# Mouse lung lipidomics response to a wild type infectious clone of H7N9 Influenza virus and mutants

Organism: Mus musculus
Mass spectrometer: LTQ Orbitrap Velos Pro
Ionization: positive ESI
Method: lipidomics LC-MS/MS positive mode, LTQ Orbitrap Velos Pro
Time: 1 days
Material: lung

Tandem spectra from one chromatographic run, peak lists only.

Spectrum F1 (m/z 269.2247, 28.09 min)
	93.100/7
	123.094/8
	175.162/9
	177.222/11
	199.247/7
	213.137/23
	227.251/7
	233.231/23
	251.198/100
	252.115/7

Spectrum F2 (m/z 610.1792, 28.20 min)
	149.044/46
	221.083/52
	239.093/26
	266.997/16
	281.049/33
	285.008/100
	299.060/42
	344.974/15
	355.068/72
	400.982/26

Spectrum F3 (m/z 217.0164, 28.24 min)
	147.056/9
	155.066/79
	157.081/74
	157.987/25
	161.144/24
	173.094/93
	175.141/10
	176.045/30
	199.100/100
	200.061/10

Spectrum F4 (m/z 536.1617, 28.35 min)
	149.044/75
	167.054/18
	221.083/13
	223.062/10
	225.041/10
	281.050/80
	299.060/100
	344.974/35
	359.026/13
	415.034/15

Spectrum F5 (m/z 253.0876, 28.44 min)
	109.144/7
	123.099/6
	147.111/9
	193.014/22
	195.040/76
	197.154/13
	207.177/9
	211.049/74
	217.186/9
	235.153/100

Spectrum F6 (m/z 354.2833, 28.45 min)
	103.064/100
	175.060/70
	267.004/39
	285.060/2
	309.271/4
	336.328/10
	337.256/33
	339.018/2

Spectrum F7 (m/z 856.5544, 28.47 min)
	124.937/12
	124.999/6
	142.947/9
	184.072/92
	207.997/3
	305.978/5
	463.216/15
	465.233/47
	485.200/58
	769.469/100

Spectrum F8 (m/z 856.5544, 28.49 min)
	184.124/4
	671.592/20
	769.568/100
	770.609/5
	797.705/2
	820.665/2
	838.689/13

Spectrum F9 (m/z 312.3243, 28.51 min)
	152.184/6
	183.141/9
	252.212/12
	254.238/10
	256.253/9
	267.257/25
	268.177/12
	276.314/17
	294.269/100
	295.200/40

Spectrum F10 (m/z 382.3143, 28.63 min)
	103.044/100
	175.019/55
	295.865/5
	319.252/4
	322.131/4
	323.186/16
	336.382/8
	337.293/30
	364.258/42
	365.356/15

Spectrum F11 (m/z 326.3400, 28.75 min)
	175.013/10
	250.957/100
	252.023/8
	267.194/9
	281.138/25
	284.198/12
	290.264/9
	294.344/12
	308.193/46
	309.221/21

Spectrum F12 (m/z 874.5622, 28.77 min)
	590.290/12
	689.627/100
	755.764/7
	756.630/12
	787.502/48
	815.589/9
	816.743/12
	838.801/7
	856.594/38
	857.582/9

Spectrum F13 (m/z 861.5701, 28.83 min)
	219.158/5
	486.148/7
	498.219/13
	524.272/7
	592.234/100
	648.369/10
	676.712/21
	774.633/10
	787.691/5
	843.539/9

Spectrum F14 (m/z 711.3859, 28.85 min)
	526.474/9
	587.580/8
	613.520/45
	635.575/9
	648.479/11
	651.439/9
	653.397/100
	666.549/8
	668.672/7
	693.607/44

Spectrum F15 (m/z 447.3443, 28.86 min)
	117.009/100
	147.020/29
	147.116/11
	189.030/20
	245.092/24
	259.012/28
	335.042/13
	361.024/16
	361.095/15
	391.105/51

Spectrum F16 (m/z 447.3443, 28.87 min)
	85.097/5
	99.133/5
	141.047/26
	289.121/29
	307.133/15
	391.099/83
	417.220/5
	429.340/12
	430.211/4
	431.089/100

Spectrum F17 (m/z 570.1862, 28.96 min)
	371.168/11
	372.151/5
	373.061/21
	507.498/8
	520.222/15
	521.153/100
	524.540/5
	525.376/4
	552.445/21
	553.460/17

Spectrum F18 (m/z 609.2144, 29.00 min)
	267.096/16
	364.249/14
	535.447/23
	549.383/23
	551.629/39
	563.617/29
	564.584/24
	590.626/39
	591.536/100
	592.447/14

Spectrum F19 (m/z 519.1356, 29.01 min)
	149.044/78
	167.055/13
	221.081/13
	223.063/12
	281.049/87
	299.060/100
	326.965/12
	344.974/34
	359.025/15
	415.035/24

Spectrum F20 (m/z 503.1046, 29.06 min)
	149.044/100
	167.054/23
	221.083/21
	281.050/59
	299.060/78
	326.964/13
	341.016/13
	344.974/46
	359.026/19
	415.034/40

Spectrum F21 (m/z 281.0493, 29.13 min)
	141.117/6
	169.150/5
	179.218/4
	207.176/5
	223.165/5
	235.262/14
	245.203/16
	253.214/6
	263.250/100
	264.253/12

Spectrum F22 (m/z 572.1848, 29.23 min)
	371.317/8
	372.133/8
	373.074/19
	374.092/10
	375.118/12
	512.541/6
	522.483/9
	523.238/100
	554.310/19
	555.391/17

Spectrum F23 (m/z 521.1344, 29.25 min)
	281.022/24
	281.999/12
	283.044/29
	475.453/2
	502.544/8
	503.411/8
	504.430/8
	505.157/100

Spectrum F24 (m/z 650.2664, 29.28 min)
	465.418/96
	519.142/100
	552.385/43
	587.526/35
	590.332/36
	592.243/66
	605.445/88
	631.585/52
	632.532/94
	633.562/35

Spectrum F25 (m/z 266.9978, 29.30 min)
	123.030/16
	169.095/20
	193.110/15
	207.169/15
	209.118/12
	210.996/47
	231.239/25
	239.241/13
	248.122/19
	249.157/100

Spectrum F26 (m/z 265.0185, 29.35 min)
	149.151/13
	151.157/8
	177.115/7
	181.157/7
	205.152/9
	207.076/9
	229.101/13
	246.072/11
	247.174/100
	248.144/7

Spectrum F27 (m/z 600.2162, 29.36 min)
	373.118/20
	374.106/11
	375.179/21
	507.239/12
	521.461/4
	522.419/18
	523.134/100
	523.811/6
	582.540/5
	583.538/5

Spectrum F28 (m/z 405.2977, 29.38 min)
	85.122/34
	99.132/54
	113.051/42
	127.013/48
	141.028/52
	247.172/100
	261.043/69
	265.166/32
	275.099/86
	289.154/62

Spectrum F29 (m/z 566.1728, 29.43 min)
	184.064/13
	281.121/12
	299.010/14
	372.061/13
	468.438/11
	503.269/11
	520.592/13
	521.228/60
	547.536/11
	548.458/100

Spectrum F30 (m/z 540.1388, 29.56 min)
	255.164/8
	283.007/9
	459.354/11
	477.415/37
	494.355/9
	495.401/45
	507.097/25
	521.535/18
	522.733/65
	523.342/100

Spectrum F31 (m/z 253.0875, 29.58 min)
	151.115/6
	168.990/7
	175.161/6
	193.100/14
	195.033/65
	197.196/14
	207.207/11
	211.021/77
	217.249/26
	235.178/100

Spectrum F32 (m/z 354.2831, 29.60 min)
	103.036/100
	175.036/65
	266.959/40
	285.011/2
	309.143/4
	336.348/10
	337.211/37
	339.066/2

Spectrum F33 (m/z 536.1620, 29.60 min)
	149.044/66
	167.054/14
	221.083/14
	223.062/10
	281.050/85
	299.060/100
	341.016/10
	344.974/29
	359.026/15
	415.034/36

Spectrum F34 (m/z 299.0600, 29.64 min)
	199.131/23
	217.126/64
	239.282/39
	253.198/24
	254.267/15
	257.154/15
	263.332/22
	281.247/100
	282.247/16
	283.140/29

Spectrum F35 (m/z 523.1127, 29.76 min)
	280.994/32
	282.012/18
	282.973/47
	299.022/24
	301.014/18
	459.391/20
	477.437/17
	478.449/13
	504.362/51
	505.275/100

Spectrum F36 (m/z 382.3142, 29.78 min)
	103.055/100
	175.125/59
	323.250/5
	324.219/6
	336.332/6
	337.271/22
	346.425/6
	347.219/3
	364.348/39
	365.331/12

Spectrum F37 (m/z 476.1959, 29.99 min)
	221.040/8
	295.160/3
	369.070/30
	395.334/3
	420.255/3
	431.264/3
	443.220/6
	457.450/7
	458.532/23
	459.205/100

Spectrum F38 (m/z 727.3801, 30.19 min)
	365.226/4
	535.596/4
	607.617/6
	629.600/53
	653.474/10
	654.387/32
	667.606/6
	668.711/22
	669.409/100
	709.606/18

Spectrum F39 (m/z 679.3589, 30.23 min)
	309.255/12
	494.466/11
	605.472/11
	606.539/30
	619.212/25
	621.401/52
	633.594/17
	660.579/24
	661.509/100
	662.565/49

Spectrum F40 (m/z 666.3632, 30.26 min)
	271.205/9
	279.113/13
	335.176/13
	433.152/8
	453.121/11
	509.183/48
	510.186/11
	565.246/14
	621.307/100
	622.311/33

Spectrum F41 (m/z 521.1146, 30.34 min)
	223.043/20
	281.001/43
	297.102/27
	461.480/13
	475.271/16
	476.386/29
	502.560/65
	503.367/100
	504.352/17
	505.198/14

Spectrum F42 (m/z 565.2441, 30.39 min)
	215.092/3
	241.175/3
	271.200/10
	279.090/6
	335.160/19
	453.134/7
	509.207/100
	510.024/3

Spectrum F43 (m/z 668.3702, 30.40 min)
	280.116/4
	435.154/4
	454.125/4
	455.126/4
	510.186/16
	511.188/27
	566.242/5
	567.249/7
	622.311/11
	623.312/100

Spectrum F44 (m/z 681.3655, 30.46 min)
	262.243/14
	496.455/12
	519.372/5
	621.371/27
	622.440/100
	625.196/8
	635.511/10
	662.668/9
	663.575/17
	664.821/5

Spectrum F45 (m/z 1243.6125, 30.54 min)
	336.121/5
	424.177/4
	453.672/13
	509.272/5
	621.408/52
	622.409/100
	623.323/69
	1075.833/7
	1187.371/5
	1225.401/7

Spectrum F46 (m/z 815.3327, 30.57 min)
	116.967/55
	124.999/5
	184.072/100
	185.076/5
	195.035/69

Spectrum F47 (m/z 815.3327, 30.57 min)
	184.021/22
	195.000/100
	628.758/6
	629.603/56
	630.620/62
	634.589/3
	674.569/5
	756.720/3
	796.789/8
	797.656/7

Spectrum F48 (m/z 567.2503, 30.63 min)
	216.146/40
	223.050/84
	224.054/71
	225.057/40
	272.208/43
	378.093/45
	379.094/52
	455.126/54
	511.188/50
	567.250/100

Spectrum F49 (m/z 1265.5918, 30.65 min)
	643.338/64
	644.330/100
	645.325/67

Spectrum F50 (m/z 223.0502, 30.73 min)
	141.056/7
	143.091/13
	159.026/35
	165.071/5
	177.041/26
	182.982/9
	187.135/3
	195.068/4
	205.031/100
	207.105/19

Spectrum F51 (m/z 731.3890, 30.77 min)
	183.962/100
	184.968/10
	481.367/19
	546.384/9
	590.606/15
	621.335/5
	633.607/30
	646.392/14
	699.518/10
	713.588/34

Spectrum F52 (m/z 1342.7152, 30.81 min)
	674.426/8
	706.437/9
	719.269/9
	722.221/100
	865.869/13
	1030.858/10
	1157.878/10
	1257.257/8
	1306.999/11
	1324.860/30

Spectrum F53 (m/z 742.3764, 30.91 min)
	181.025/8
	184.072/21
	283.108/11
	313.118/31
	369.181/45
	487.124/12
	543.188/100
	599.250/90
	655.313/22
	684.230/13

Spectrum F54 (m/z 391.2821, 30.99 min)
	113.075/32
	148.966/100
	167.028/23
	233.057/2
	261.005/22
	279.161/90
	373.369/6

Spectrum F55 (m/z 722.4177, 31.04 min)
	100.112/100
	101.115/30
	184.072/19
	185.075/4
	623.315/5

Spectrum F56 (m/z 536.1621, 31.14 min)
	149.044/59
	167.054/12
	221.083/13
	223.062/10
	281.050/77
	299.060/100
	341.016/11
	344.974/25
	359.027/16
	415.034/46

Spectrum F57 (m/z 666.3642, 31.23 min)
	215.142/3
	223.050/4
	271.204/8
	279.113/9
	335.175/10
	433.152/6
	453.120/8
	509.182/41
	565.245/11
	621.307/100

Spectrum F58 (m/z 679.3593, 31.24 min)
	311.115/17
	382.464/15
	415.236/21
	473.490/16
	494.502/28
	619.490/20
	621.157/31
	623.514/43
	661.437/100
	662.616/48

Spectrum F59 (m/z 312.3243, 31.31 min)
	183.088/5
	227.059/3
	252.156/5
	253.220/3
	266.290/2
	267.221/18
	270.163/5
	294.263/24
	295.209/11
	312.329/100

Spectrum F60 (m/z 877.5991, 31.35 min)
	163.111/12
	184.072/4
	219.173/100
	336.190/65
	364.185/27
	396.211/6
	470.226/8
	498.293/9
	554.355/12
	660.395/4

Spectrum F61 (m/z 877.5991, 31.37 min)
	219.117/29
	364.186/32
	396.191/38
	470.233/70
	526.262/13
	558.293/33
	576.283/100
	632.407/40
	688.413/24
	772.682/12

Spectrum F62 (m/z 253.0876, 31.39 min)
	169.091/6
	177.029/6
	193.071/18
	195.031/69
	197.209/5
	207.097/6
	210.937/64
	217.189/16
	235.136/100
	236.151/9

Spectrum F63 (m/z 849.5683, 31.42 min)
	163.111/15
	184.072/3
	203.141/3
	207.173/3
	219.173/100
	336.190/33
	346.174/7
	364.185/11
	470.227/2
	498.293/3

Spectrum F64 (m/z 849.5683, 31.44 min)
	219.093/30
	396.171/45
	470.173/43
	558.247/95
	576.273/100
	614.385/60
	632.295/59
	688.497/30
	776.515/52
	832.583/48

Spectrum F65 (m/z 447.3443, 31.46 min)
	85.103/8
	141.058/45
	148.985/3
	289.136/42
	307.154/23
	343.048/7
	391.194/3
	429.390/14
	430.292/4
	431.090/100

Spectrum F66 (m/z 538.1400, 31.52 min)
	281.076/7
	282.044/4
	283.063/12
	475.509/2
	493.464/9
	505.132/32
	519.654/3
	521.122/100
	521.826/3

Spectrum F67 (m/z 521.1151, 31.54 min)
	207.022/7
	222.989/50
	281.014/100
	297.039/28
	299.001/29
	475.347/11
	476.397/9
	502.535/19
	503.275/59
	504.337/6

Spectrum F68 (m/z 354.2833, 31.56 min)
	103.068/100
	175.091/73
	175.790/2
	267.016/26
	309.290/4
	336.404/7
	337.243/36

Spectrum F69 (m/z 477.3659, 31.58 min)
	221.216/6
	369.091/6
	370.253/16
	403.388/5
	417.288/6
	419.361/4
	458.541/4
	459.479/52
	460.198/100
	461.265/4

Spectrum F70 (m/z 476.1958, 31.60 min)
	221.094/9
	295.225/4
	369.142/30
	413.326/2
	431.356/4
	443.196/9
	457.355/2
	458.514/23
	459.226/100

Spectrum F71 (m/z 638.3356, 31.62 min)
	337.022/5
	338.027/2
	393.084/11
	394.087/7
	469.114/2
	470.118/3
	525.176/11
	526.180/37
	581.239/16
	582.242/100

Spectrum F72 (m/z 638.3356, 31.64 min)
	453.484/2
	526.233/4
	575.592/4
	581.339/16
	582.302/100
	583.303/3
	593.597/5
	620.642/5
	621.404/20

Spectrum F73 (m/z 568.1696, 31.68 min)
	281.151/3
	283.094/3
	299.091/3
	463.221/3
	505.318/15
	522.377/12
	523.164/100
	524.071/4
	549.894/4
	550.547/10

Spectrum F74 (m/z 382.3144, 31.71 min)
	103.058/100
	174.992/55
	226.793/4
	322.203/11
	323.149/4
	337.226/21
	346.197/11
	347.378/6
	364.309/45
	365.313/16

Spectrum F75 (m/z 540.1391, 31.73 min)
	283.138/9
	435.241/10
	459.409/12
	476.922/6
	477.540/41
	495.508/34
	507.206/24
	521.290/10
	522.432/50
	523.243/100

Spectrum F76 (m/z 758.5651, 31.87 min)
	184.022/100
	281.046/27
	355.061/6
	429.098/17
	503.094/31
	504.093/6
	617.641/4
	698.454/5
	699.507/17
	740.456/7

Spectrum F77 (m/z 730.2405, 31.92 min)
	223.007/17
	281.024/14
	297.079/15
	355.027/43
	371.073/68
	429.068/98
	445.081/100
	519.112/11
	666.648/12
	667.278/36

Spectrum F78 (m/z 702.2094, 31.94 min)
	281.053/11
	297.001/12
	355.065/24
	364.195/14
	371.150/43
	429.090/37
	445.036/100
	667.110/87
	684.487/26
	685.555/19

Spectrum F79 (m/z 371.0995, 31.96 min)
	116.968/23
	192.896/3
	195.035/100
	266.998/5
	268.949/9
	285.008/34
	299.061/3
	310.996/7
	329.006/5
	355.068/17

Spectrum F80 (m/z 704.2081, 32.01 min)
	184.013/100
	371.153/26
	373.111/38
	431.105/44
	445.144/27
	446.276/32
	447.131/58
	668.559/20
	669.270/87
	686.623/32

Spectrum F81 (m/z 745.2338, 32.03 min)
	184.177/90
	387.272/31
	461.294/63
	604.519/100
	671.342/37
	685.037/75
	685.715/88
	686.475/40
	709.489/34
	727.270/78

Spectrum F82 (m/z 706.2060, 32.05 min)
	184.055/100
	372.152/6
	431.176/5
	432.252/7
	447.233/14
	448.208/6
	449.154/9
	521.320/11
	671.099/32
	688.573/6

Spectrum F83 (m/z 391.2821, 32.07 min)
	113.078/32
	149.015/91
	167.039/20
	233.175/2
	260.999/21
	279.151/100
	373.363/7

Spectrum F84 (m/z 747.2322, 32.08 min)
	184.041/100
	463.322/14
	465.404/4
	490.440/4
	562.508/4
	606.728/11
	649.641/17
	687.311/4
	728.586/8
	729.610/21

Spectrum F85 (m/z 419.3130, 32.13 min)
	85.081/18
	113.100/9
	127.050/59
	141.067/12
	149.019/4
	261.061/18
	275.075/100
	279.137/4
	289.109/20
	293.149/21

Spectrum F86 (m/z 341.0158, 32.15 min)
	125.138/6
	281.212/8
	295.304/6
	305.300/35
	306.382/6
	322.249/12
	323.305/100
	324.266/13
	325.030/36
	326.004/14

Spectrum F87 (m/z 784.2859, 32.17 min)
	183.994/84
	207.925/18
	421.404/24
	577.689/22
	599.546/100
	643.633/24
	697.612/20
	724.554/47
	725.511/52
	766.682/24

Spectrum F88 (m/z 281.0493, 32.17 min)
	251.003/1
	254.961/1
	265.018/13
	266.998/3
	281.050/100

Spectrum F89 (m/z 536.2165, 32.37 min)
	149.044/57
	167.054/12
	221.083/11
	223.062/11
	281.050/78
	299.060/100
	341.016/10
	344.974/24
	359.027/15
	415.034/46

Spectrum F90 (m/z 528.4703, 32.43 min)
	391.243/12
	443.479/12
	447.319/24
	465.300/100
	470.494/26
	483.446/76
	492.512/12
	510.361/48
	511.381/65
	519.683/17

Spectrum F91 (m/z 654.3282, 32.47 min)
	391.130/8
	447.105/12
	448.270/24
	469.415/13
	591.646/10
	594.328/6
	598.350/14
	636.379/21
	637.334/100
	638.224/6

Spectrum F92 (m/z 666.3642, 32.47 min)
	215.141/3
	223.050/4
	271.204/7
	279.113/9
	335.174/9
	433.150/6
	453.120/8
	509.181/42
	565.244/13
	621.306/100

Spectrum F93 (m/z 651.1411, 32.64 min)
	184.087/22
	341.395/100
	429.154/18
	551.574/18
	595.362/37
	605.675/36
	606.708/18
	615.476/20
	632.738/28
	633.758/89

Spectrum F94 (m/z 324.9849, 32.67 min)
	212.097/10
	261.187/8
	265.300/19
	267.120/10
	279.292/13
	280.187/10
	282.781/11
	289.290/22
	307.250/100
	308.194/8

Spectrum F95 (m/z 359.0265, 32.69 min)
	271.063/31
	285.193/18
	296.214/51
	299.129/31
	313.228/56
	314.182/82
	327.228/20
	340.422/27
	341.266/100
	342.223/83

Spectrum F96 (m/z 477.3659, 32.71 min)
	221.089/5
	370.110/25
	403.303/6
	419.240/6
	431.433/5
	432.284/20
	444.235/7
	445.444/4
	459.308/47
	460.195/100

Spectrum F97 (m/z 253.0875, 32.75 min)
	95.127/5
	168.996/7
	193.130/18
	194.988/49
	197.138/9
	207.226/12
	210.958/84
	217.207/18
	225.153/9
	235.108/100

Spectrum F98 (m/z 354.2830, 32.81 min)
	103.073/100
	175.074/75
	267.001/30
	309.212/4
	336.397/9
	337.235/35

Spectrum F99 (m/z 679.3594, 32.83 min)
	542.792/15
	558.361/15
	591.584/17
	618.860/16
	619.748/14
	621.555/24
	634.635/13
	660.598/25
	661.560/100
	662.593/55

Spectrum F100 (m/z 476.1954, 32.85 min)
	221.025/8
	295.061/4
	346.278/2
	369.149/26
	413.324/4
	431.258/26
	443.145/5
	457.669/3
	459.090/100
	460.174/2

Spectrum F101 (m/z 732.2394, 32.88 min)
	184.029/100
	371.103/7
	373.199/12
	429.186/8
	430.142/6
	431.133/18
	445.266/8
	446.164/11
	447.214/21
	669.110/13

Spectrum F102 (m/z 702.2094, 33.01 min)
	184.168/36
	355.228/21
	371.204/36
	429.216/90
	445.103/100
	517.545/68
	667.065/76
	683.974/45
	684.681/91
	685.690/48

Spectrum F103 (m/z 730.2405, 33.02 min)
	184.094/20
	223.015/16
	281.109/14
	297.026/24
	355.027/45
	371.039/53
	429.059/100
	445.115/95
	519.239/14
	667.223/42

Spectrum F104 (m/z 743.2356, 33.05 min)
	195.019/18
	405.272/24
	431.258/26
	433.337/100
	602.631/20
	644.623/19
	645.536/29
	683.496/51
	684.598/42
	725.599/42

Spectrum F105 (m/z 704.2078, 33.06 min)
	183.979/100
	184.917/17
	429.104/9
	447.076/12
	563.578/10
	668.332/10
	669.228/28
	685.776/15
	686.493/31
	691.306/11

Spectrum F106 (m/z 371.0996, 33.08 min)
	116.968/22
	118.983/2
	195.035/100
	266.998/4
	268.948/9
	285.008/23
	310.995/8
	329.006/6
	353.042/2
	355.068/16

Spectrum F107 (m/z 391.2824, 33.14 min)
	113.056/34
	148.968/97
	166.962/20
	261.024/21
	279.072/100
	279.734/5
	373.247/9

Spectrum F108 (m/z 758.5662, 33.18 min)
	183.997/100
	280.970/21
	341.070/4
	355.101/6
	429.089/15
	503.055/25
	617.624/5
	698.488/4
	699.645/15
	740.599/14

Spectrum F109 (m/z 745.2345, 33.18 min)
	111.939/3
	154.960/4
	184.072/100
	185.076/8
	285.358/4
	375.214/4
	400.876/4
	461.199/17
	463.215/6
	465.229/7

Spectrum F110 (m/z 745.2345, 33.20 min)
	184.059/61
	433.236/31
	434.289/27
	560.533/22
	604.742/35
	647.662/17
	685.559/100
	686.566/21
	726.841/29
	727.720/60

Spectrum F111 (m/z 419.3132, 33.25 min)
	85.085/15
	113.083/7
	127.067/53
	141.121/12
	148.955/11
	261.090/23
	275.051/100
	289.040/22
	293.156/18
	307.251/4

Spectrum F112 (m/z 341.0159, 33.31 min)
	267.175/20
	281.194/85
	285.237/27
	296.187/19
	299.309/25
	305.330/30
	322.254/27
	323.321/100
	325.018/42
	325.968/30

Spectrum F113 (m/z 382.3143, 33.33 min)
	103.043/100
	175.080/65
	322.332/9
	323.348/7
	324.229/6
	325.336/5
	327.179/6
	337.308/40
	364.349/44
	365.279/11

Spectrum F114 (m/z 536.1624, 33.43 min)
	149.044/56
	167.054/13
	221.083/12
	223.062/10
	281.050/80
	299.060/100
	341.016/11
	344.974/25
	359.027/16
	415.034/47

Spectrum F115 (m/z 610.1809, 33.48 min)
	149.044/15
	221.083/27
	239.093/15
	281.049/14
	285.008/29
	299.060/18
	355.068/100
	400.983/13
	415.034/10
	418.994/7

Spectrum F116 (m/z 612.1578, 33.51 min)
	149.044/21
	221.083/28
	239.094/13
	285.008/26
	287.005/21
	299.061/19
	355.068/61
	356.069/36
	357.066/100
	402.982/18

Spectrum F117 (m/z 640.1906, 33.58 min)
	281.049/100
	297.072/88
	299.046/42
	355.195/67
	371.133/87
	455.445/53
	583.253/85
	595.031/81
	621.588/53
	622.616/60

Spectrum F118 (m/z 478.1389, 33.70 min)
	371.100/7
	415.300/2
	429.020/3
	433.262/100
	433.932/3
	459.373/4
	460.453/17
	461.127/43
